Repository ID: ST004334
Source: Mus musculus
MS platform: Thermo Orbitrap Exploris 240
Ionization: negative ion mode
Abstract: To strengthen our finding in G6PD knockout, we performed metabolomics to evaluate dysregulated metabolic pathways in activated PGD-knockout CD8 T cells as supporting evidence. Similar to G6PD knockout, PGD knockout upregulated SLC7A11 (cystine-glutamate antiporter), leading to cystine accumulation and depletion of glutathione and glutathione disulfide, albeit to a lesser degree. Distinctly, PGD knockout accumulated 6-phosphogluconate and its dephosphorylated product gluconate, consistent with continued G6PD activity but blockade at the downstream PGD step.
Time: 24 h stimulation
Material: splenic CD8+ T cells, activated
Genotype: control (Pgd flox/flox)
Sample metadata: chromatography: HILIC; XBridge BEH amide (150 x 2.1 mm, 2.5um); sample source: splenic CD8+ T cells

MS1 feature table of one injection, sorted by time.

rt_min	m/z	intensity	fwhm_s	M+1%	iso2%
6.95	513.996	5.5e4	20	-	-
6.95	838.672	5.5e4	10	-	-
6.95	519.987	5.0e4	14	-	-
6.95	597.495	4.9e4	13	-	-
6.95	497.659	4.9e4	13	-	-
6.95	695.999	4.7e4	15	-	-
6.95	141.973	4.7e4	25	-	-
6.95	196.973	4.7e4	22	-	-
6.95	142.977	4.7e4	13	-	-
6.95	839.338	4.5e4	11	-	-
6.95	468.980	4.0e4	16	-	-
6.95	359.977	4.0e4	13	-	-
6.95	518.988	3.8e4	16	-	-
6.97	127.944	7.3e5	8	-	-
6.97	91.967	5.8e5	26	-	-
6.97	199.970	5.1e5	23	-	-
6.97	110.917	4.1e5	25	-	-
6.97	355.983	3.1e5	20	-	-
6.97	460.992	3.0e5	16	50	-
6.97	180.947	2.8e5	27	-	-
6.97	408.986	1.3e5	19	-	-
6.97	489.490	1.1e5	21	-	-
6.97	274.483	8.1e4	18	-	-
6.97	277.478	8.0e4	19	-	-
6.97	129.941	7.8e4	19	-	-
6.97	182.944	5.2e4	21	-	-
6.97	140.979	5.1e4	16	-	-
6.97	360.975	4.7e4	16	-	-
6.97	694.001	4.6e4	12	-	-
6.97	514.994	4.0e4	16	-	-
6.97	598.493	3.8e4	13	62	-
6.97	696.665	3.6e4	13	-	-
6.97	570.993	3.4e4	18	-	-
6.99	302.981	2.8e5	20	-	-
6.99	407.988	2.4e5	23	-	-
6.99	410.983	1.1e5	21	-	-
6.99	413.979	5.6e4	22	-	-
6.99	385.480	5.5e4	21	-	-
6.99	278.477	3.9e4	22	-	-
6.99	247.981	3.4e4	14	-	-
7.00	166.018	1.9e5	11	-	-
7.00	70.947	9.1e4	21	-	-
7.00	72.945	6.9e4	8	-	-
7.00	140.980	5.6e4	12	-	-
7.00	117.019	5.0e4	85	-	-
7.00	142.977	4.8e4	7	-	-
7.00	693.336	4.8e4	10	-	-
7.00	496.993	4.5e4	10	-	-
7.00	87.975	4.4e4	8	-	-
7.00	595.498	4.2e4	20	-	-
7.00	195.982	3.7e4	23	-	-
7.00	459.993	3.4e4	13	-	-
7.02	128.035	2.1e5	18	-	-
7.02	182.002	3.6e4	27	-	-
7.04	526.166	7.0e5	20	26	3
7.06	92.928	4.7e5	47	-	-
7.08	134.865	4.5e5	5	-	-
7.08	132.868	4.2e5	48	-	-
7.08	200.932	1.3e5	23	-	-
7.08	198.934	9.5e4	29	-	-
7.08	202.929	6.0e4	22	-	-
7.10	167.837	7.2e5	7	-	-
7.10	152.003	6.0e5	13	3	3
7.10	208.935	1.2e5	5	-	-
7.10	168.836	1.1e5	6	12	-
7.10	129.056	8.8e4	47	-	-
7.13	92.928	6.3e5	6	-	-
7.13	94.925	4.3e5	22	-	-
7.13	562.143	2.2e5	9	25	35
7.13	103.040	1.8e5	15	-	-
7.13	148.028	1.1e5	6	-	-
7.13	162.843	9.5e4	6	-	-
7.13	96.922	6.7e4	9	-	-
7.13	136.041	4.1e4	13	-	-
7.13	124.992	3.7e4	13	-	-
7.13	108.902	3.6e4	9	-	-
7.15	141.017	6.7e5	6	-	-
7.15	174.828	6.4e5	6	-	-
7.15	173.829	6.4e5	6	-	-
7.15	98.967	6.0e5	68	-	-
7.15	216.981	5.3e5	13	5	4
7.15	112.986	4.6e5	10	-	-
7.15	208.935	4.5e5	10	-	-
7.15	112.052	4.4e5	5	-	-
7.15	123.902	4.3e5	16	-	-
7.15	245.025	4.3e5	20	6	-
7.15	255.233	3.5e5	45	15	-
7.15	136.863	3.2e5	20	-	-
7.15	134.895	2.6e5	6	-	-
7.15	241.120	2.0e5	6	9	-
7.15	250.982	1.9e5	15	-	-
7.15	279.039	1.9e5	12	7	29
7.15	197.808	1.8e5	5	-	-
7.15	210.932	1.7e5	12	-	-
7.15	224.006	1.3e5	6	-	-
7.15	223.029	1.3e5	6	-	-
7.15	115.077	1.3e5	34	-	-
7.15	176.826	1.2e5	8	-	-
7.15	225.026	1.2e5	6	-	-
7.15	152.884	1.1e5	5	-	-
7.15	150.887	1.1e5	5	-	-
7.15	208.062	1.0e5	13	6	-
7.15	164.840	9.7e4	6	-	-
7.15	330.919	9.2e4	8	23	36
7.15	183.007	9.1e4	8	-	-
7.15	312.909	8.5e4	6	-	-
7.15	199.805	8.2e4	5	-	-
7.15	194.046	7.7e4	6	-	-
7.15	210.842	7.0e4	5	-	-
7.15	136.892	6.9e4	6	-	-
7.15	212.033	6.8e4	12	-	-
7.15	252.979	6.7e4	12	-	-
7.15	276.978	6.4e4	5	-	-
7.15	228.028	6.3e4	22	-	-
7.15	300.040	5.6e4	9	-	-
7.15	144.030	5.2e4	13	-	-
7.15	241.217	3.9e4	47	-	-
7.15	301.052	3.9e4	43	-	-
7.15	314.906	3.6e4	5	-	-
7.18	98.025	7.0e5	6	-	-
7.18	121.030	4.3e5	15	-	-
7.18	171.139	2.5e5	43	-	-
7.18	265.075	2.4e5	35	-	-
7.18	122.976	2.2e5	26	-	-
7.18	199.170	1.6e5	42	-	-
7.18	195.811	1.3e5	5	-	-
7.18	157.123	1.2e5	37	-	-
7.18	185.155	4.6e4	41	-	-
7.18	293.029	4.1e4	18	-	-
7.18	238.049	4.0e4	12	-	-
7.18	464.302	4.0e4	12	31	-
7.18	213.186	3.6e4	43	-	-
7.21	144.067	3.8e4	12	-	-
7.24	131.010	1.8e5	15	-	-
7.24	143.108	8.4e4	40	-	-
7.24	129.092	4.7e4	41	-	-
7.24	243.062	4.2e4	12	-	-
7.30	155.002	2.1e5	33	-	-
7.30	139.985	1.0e5	17	-	-
7.30	129.020	7.9e4	14	-	-
7.33	113.025	1.7e5	20	3	-
7.33	131.035	1.5e5	25	-	-
7.33	244.031	8.5e4	20	-	-
7.33	179.038	7.5e4	33	-	-
7.35	161.046	6.5e4	21	-	-
7.35	198.892	3.8e4	20	-	-
7.38	174.829	3.6e5	13	-	-
7.38	201.026	1.2e5	26	8	13
7.38	217.003	1.0e5	29	-	-
7.38	227.202	8.5e4	46	-	-
7.41	132.868	5.3e5	26	-	-
7.41	123.902	4.4e5	6	-	-
7.41	121.030	4.4e5	13	-	-
7.41	125.900	2.9e5	20	-	-
7.41	119.017	2.1e5	23	-	-
7.41	240.970	1.7e5	23	5	52
7.41	234.976	1.4e5	25	-	-
7.41	239.970	8.6e4	25	-	-
7.41	129.019	7.9e4	19	-	-
7.41	236.971	5.0e4	27	-	-
7.41	241.968	3.8e4	19	-	-
7.43	172.958	2.4e5	39	-	-
7.43	99.006	1.4e5	24	-	-
7.43	196.994	1.1e5	39	-	-
7.43	188.939	1.0e5	14	-	-
7.43	116.973	9.9e4	18	-	-
7.43	85.030	8.5e4	33	-	-
7.43	180.926	6.8e4	23	-	-
7.43	244.965	6.1e4	25	-	-
7.43	207.051	4.8e4	23	-	-
7.43	228.932	4.2e4	11	-	-
7.46	245.078	1.2e5	13	9	-
7.46	281.055	8.9e4	14	9	31
7.46	204.971	4.7e4	12	-	-
7.46	429.628	4.6e4	41	49	-
7.46	154.947	4.5e4	37	-	-
7.46	246.898	4.3e4	19	-	-
7.46	147.947	3.9e4	21	-	-
7.46	181.009	3.8e4	16	-	-
7.49	186.046	2.5e5	5	-	-
7.49	177.040	1.4e5	40	5	-
7.49	76.970	8.8e4	11	-	-
7.49	240.036	5.9e4	20	-	-
7.51	171.834	4.2e4	13	-	-
7.54	119.035	1.5e5	25	-	-
7.54	114.936	5.4e4	87	-	-
7.54	149.046	4.5e4	32	-	-
7.56	73.030	1.1e5	14	-	-
7.56	348.128	4.0e4	19	-	-
7.59	121.030	4.6e5	33	7	-
7.59	71.014	1.1e5	18	-	-
7.59	239.060	4.2e4	21	-	-
7.61	324.086	9.5e4	18	15	34
7.61	187.047	9.3e4	4	-	-
7.61	532.107	4.7e4	17	38	-
7.61	236.977	4.6e4	14	-	-
7.61	261.022	3.4e4	14	-	-
7.63	214.995	2.8e5	14	5	38
7.63	97.004	1.9e5	13	-	-
7.63	73.030	1.5e5	11	-	-
